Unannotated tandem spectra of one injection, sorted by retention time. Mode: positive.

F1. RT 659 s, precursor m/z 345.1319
89.0341 <275>
91.0496 <91>
103.0516 <111>
105.0361 <94>
107.0437 <102>
108.0519 <106>
117.0327 <999>
118.0348 <173>
119.0451 <177>
130.0580 <236>
136.0462 <98>
145.0253 <228>
149.0734 <91>
177.0593 <154>
257.1325 <158>
258.0813 <83>
266.0822 <90>
267.0942 <98>
269.1051 <154>
271.1412 <101>
280.1563 <102>
282.1270 <140>
283.1183 <314>
285.1108 <412>
295.1057 <91>
298.1199 <95>
303.1771 <88>
304.1406 <150>
309.1342 <122>
312.1333 <136>
316.2017 <113>
325.1521 <326>
327.1104 <269>
328.1274 <219>
329.1280 <205>
343.1584 <272>

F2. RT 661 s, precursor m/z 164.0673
91.0467 <410>
94.0668 <205>
103.0500 <230>
104.0567 <376>
105.0650 <999>
128.0710 <341>
129.0648 <444>
158.0310 <205>

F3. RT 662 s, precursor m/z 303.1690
101.0107 <15>
102.9988 <12>
103.0472 <22>
105.0657 <20>
107.0534 <18>
109.0887 <12>
110.0539 <13>
115.0484 <30>
118.0625 <24>
120.0452 <14>
121.0757 <137>
122.0807 <125>
123.0942 <22>
130.0580 <49>
131.0670 <19>
132.1070 <16>
133.0717 <15>
134.0780 <29>
147.0875 <41>
148.0978 <23>
151.0799 <13>
157.0725 <13>
224.0255 <20>
255.1410 <30>
256.1067 <13>
257.0927 <13>
261.1067 <20>
267.1503 <281>
268.1539 <52>
272.0838 <13>
285.1519 <184>
286.1522 <29>
287.0048 <20>
287.1127 <34>
301.1315 <18>
303.1694 <999>

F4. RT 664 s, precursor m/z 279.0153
94.0263 <173>
95.0492 <293>
98.0921 <340>
103.0480 <236>
109.0207 <318>
109.0993 <148>
111.0219 <999>
113.0175 <132>
114.0618 <139>
114.1018 <129>
114.9628 <372>
120.0789 <161>
121.0654 <296>
122.0519 <129>
126.9657 <265>
128.9825 <287>
129.0757 <173>
129.9929 <240>
139.0211 <186>
140.0520 <139>
142.0093 <151>
151.1356 <129>
156.9758 <151>
157.0543 <151>
158.0534 <126>
162.1161 <151>
171.9787 <139>
260.1386 <227>
261.0976 <129>
261.1867 <177>
262.0143 <646>
263.0230 <205>
263.1060 <164>
263.9904 <539>
265.0100 <167>
277.1297 <303>

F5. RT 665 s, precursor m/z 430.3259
98.0931 <79>
107.0539 <7>
128.0684 <6>
260.2318 <21>
261.2334 <9>
278.1574 <9>
282.1362 <6>
283.0798 <8>
285.1245 <11>
288.0988 <6>
298.0839 <7>
310.2430 <6>
311.0996 <8>
344.2608 <7>
360.2834 <11>
368.1788 <7>
370.1742 <6>
372.1964 <6>
400.3070 <8>
401.3377 <6>
410.3004 <13>
411.1789 <9>
411.3162 <10>
412.3211 <22>
413.1795 <6>
413.3158 <11>
414.3306 <7>
428.0275 <6>
428.1800 <13>
428.3160 <287>
430.3289 <999>

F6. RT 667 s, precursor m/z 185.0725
89.0379 <54>
97.0053 <30>
102.0420 <160>
103.0531 <579>
104.0491 <63>
105.0611 <25>
112.0357 <26>
113.0383 <999>
114.0354 <621>
115.0503 <473>
116.0559 <50>
117.0665 <27>
128.0513 <59>
129.0471 <33>
130.0638 <475>
131.0704 <61>
132.0390 <32>
139.0431 <31>
140.0493 <876>
141.0528 <103>
156.0673 <30>
157.0574 <31>
166.0569 <40>
167.0590 <167>
185.0703 <132>

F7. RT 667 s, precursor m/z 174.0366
91.0564 <194>
96.0442 <153>
102.0403 <999>
103.0477 <416>
103.1159 <51>
104.0393 <291>
104.1336 <42>
106.0607 <143>
107.0694 <222>
113.0595 <120>
114.0023 <125>
115.0501 <185>
116.0500 <356>
117.0531 <171>
118.1184 <55>
119.9972 <245>
125.9306 <55>
128.0475 <236>
128.1057 <199>
129.0551 <245>
130.0674 <333>
158.0621 <153>

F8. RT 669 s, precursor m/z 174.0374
90.8970 <238>
92.8895 <129>
101.0392 <68>
102.0459 <999>
102.8884 <156>
102.9716 <306>
103.0495 <673>
104.0427 <238>
105.0547 <530>
113.0315 <265>
114.0648 <251>
119.0537 <238>
128.0218 <54>
128.1125 <245>
129.0554 <897>
130.0754 <292>
131.0756 <156>
141.0673 <204>
147.0471 <306>

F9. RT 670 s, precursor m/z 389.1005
95.0555 <57>
97.0713 <18>
98.0536 <6>
105.0646 <6>
109.0747 <100>
110.0802 <12>
122.0912 <14>
125.0717 <50>
128.0472 <7>
130.0635 <10>
137.1091 <5>
149.1040 <8>
153.0661 <37>
154.0640 <8>
265.1300 <6>
268.0886 <136>
269.0821 <31>
270.0909 <12>
293.1917 <6>
295.1164 <13>
299.1500 <7>
305.1168 <6>
309.1293 <29>
310.1251 <34>
328.1318 <6>
353.2099 <8>
370.2101 <8>
371.2110 <9>
372.1674 <6>
376.0577 <6>
377.2702 <8>
387.1369 <25>
389.1012 <999>

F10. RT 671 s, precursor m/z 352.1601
91.0488 <46>
98.0813 <26>
106.0707 <25>
107.0783 <24>
109.0807 <26>
114.0311 <25>
115.0415 <36>
130.0712 <31>
133.0822 <30>
144.0731 <24>
147.0871 <36>
180.1139 <30>
186.8921 <25>
258.1037 <24>
268.1387 <24>
273.0996 <47>
286.1151 <26>
295.1628 <53>
301.2225 <31>
304.1361 <43>
305.0592 <27>
305.2134 <35>
306.0972 <30>
308.1234 <52>
309.1509 <26>
314.0644 <30>
317.1840 <25>
318.1846 <25>
319.1064 <60>
321.0969 <48>
322.1363 <30>
329.0666 <25>
331.0200 <30>
333.0793 <25>
334.1341 <46>
352.1595 <999>

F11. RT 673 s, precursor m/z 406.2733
106.0668 <17>
120.0824 <85>
121.0707 <21>
122.1012 <13>
132.0341 <18>
134.0818 <17>
136.0659 <17>
236.1215 <12>
260.1297 <12>
269.0887 <20>
273.0786 <15>
275.1305 <14>
281.1597 <21>
283.0857 <13>
294.1221 <34>
305.0521 <23>
316.1352 <12>
322.0470 <24>
334.1476 <18>
341.9297 <13>
343.1064 <19>
359.2125 <14>
361.2037 <12>
370.0800 <19>
376.2620 <13>
377.2548 <15>
387.1297 <20>
388.2420 <15>
389.2329 <40>
390.0924 <14>
390.2310 <24>
391.1167 <17>
392.2546 <14>
402.2109 <19>
404.2477 <80>
406.2725 <999>

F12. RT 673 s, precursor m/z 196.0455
94.9894 <126>
95.9993 <377>
97.0097 <999>
98.0107 <352>
99.0106 <111>
103.0567 <129>
105.0566 <122>
106.0610 <126>
107.0445 <259>
108.0401 <183>
108.0808 <144>
110.0094 <388>
110.9319 <370>
111.0321 <331>
115.0430 <216>
116.0029 <241>
118.8878 <162>
119.0376 <226>
120.0425 <288>
121.0708 <137>
122.0166 <115>
123.0226 <280>
124.0384 <129>
124.1154 <187>
125.0709 <151>
126.0130 <140>
128.8632 <47>
133.9995 <327>
137.0709 <119>
150.0449 <47>
158.8598 <169>
161.8706 <40>
163.0075 <93>

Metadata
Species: Bacteria (unidentified marine isolate)
MS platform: micrOTOF-Q II
Method: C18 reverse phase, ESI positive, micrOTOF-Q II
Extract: ethyl acetate
Material: bacterial culture extract
Insecticidal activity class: C
Medium: A1 liquid medium
Dataset: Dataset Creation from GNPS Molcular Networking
